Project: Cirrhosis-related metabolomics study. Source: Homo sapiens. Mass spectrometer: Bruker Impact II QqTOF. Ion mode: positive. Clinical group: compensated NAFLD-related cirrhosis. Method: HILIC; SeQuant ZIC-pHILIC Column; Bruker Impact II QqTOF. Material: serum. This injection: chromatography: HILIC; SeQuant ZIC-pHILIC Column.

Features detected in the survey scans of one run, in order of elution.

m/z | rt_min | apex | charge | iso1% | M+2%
246.213 | 18.58 | 5.4e2 | - | - | -
140.073 | 18.61 | 8.6e2 | - | - | -
188.958 | 18.71 | 5.4e2 | - | - | -
147.118 | 18.72 | 4.7e2 | - | - | -
82.030 | 18.72 | 6.5e2 | - | - | -
112.900 | 18.76 | 4.6e2 | - | - | -
315.237 | 18.83 | 4.4e2 | - | - | -
172.994 | 18.83 | 4.3e2 | - | - | -
112.900 | 18.86 | 4.6e2 | - | - | -
72.084 | 18.86 | 3.9e2 | - | - | -
246.212 | 18.87 | 7.9e2 | - | - | -
187.000 | 18.87 | 6.7e2 | - | - | -
159.001 | 18.87 | 4.8e2 | - | - | -
152.027 | 18.88 | 4.2e2 | - | - | -
157.022 | 18.89 | 9.8e2 | - | - | -
112.900 | 18.93 | 5.7e2 | - | - | -
187.000 | 18.95 | 6.1e2 | - | - | -
202.975 | 18.98 | 5.2e2 | - | - | -
173.991 | 19.11 | 5.1e2 | - | - | -
159.002 | 19.13 | 7.3e2 | - | - | -
175.033 | 19.15 | 7.8e2 | - | - | -
315.239 | 19.17 | 7.3e2 | - | - | -
311.207 | 19.17 | 6.9e2 | - | - | -
187.001 | 19.17 | 5.9e2 | - | - | -
173.991 | 19.23 | 6.0e2 | - | - | -
175.033 | 19.27 | 4.8e2 | - | - | -
315.238 | 19.27 | 6.1e2 | - | - | -
217.044 | 19.29 | 6.6e2 | - | - | -
147.117 | 19.29 | 6.5e2 | - | - | -
159.002 | 19.29 | 6.2e2 | - | - | -
116.075 | 19.29 | 5.3e2 | - | - | -
187.000 | 19.29 | 4.5e2 | - | - | -
175.033 | 19.36 | 7.0e2 | - | - | -
177.012 | 19.36 | 4.4e2 | - | - | -
159.001 | 19.39 | 4.7e2 | - | - | -
175.124 | 19.45 | 5.2e2 | - | - | -
217.045 | 19.45 | 4.4e2 | - | - | -
163.024 | 19.47 | 5.0e2 | - | - | -
173.991 | 19.47 | 7.0e2 | - | - | -
187.000 | 19.49 | 4.5e2 | - | - | -
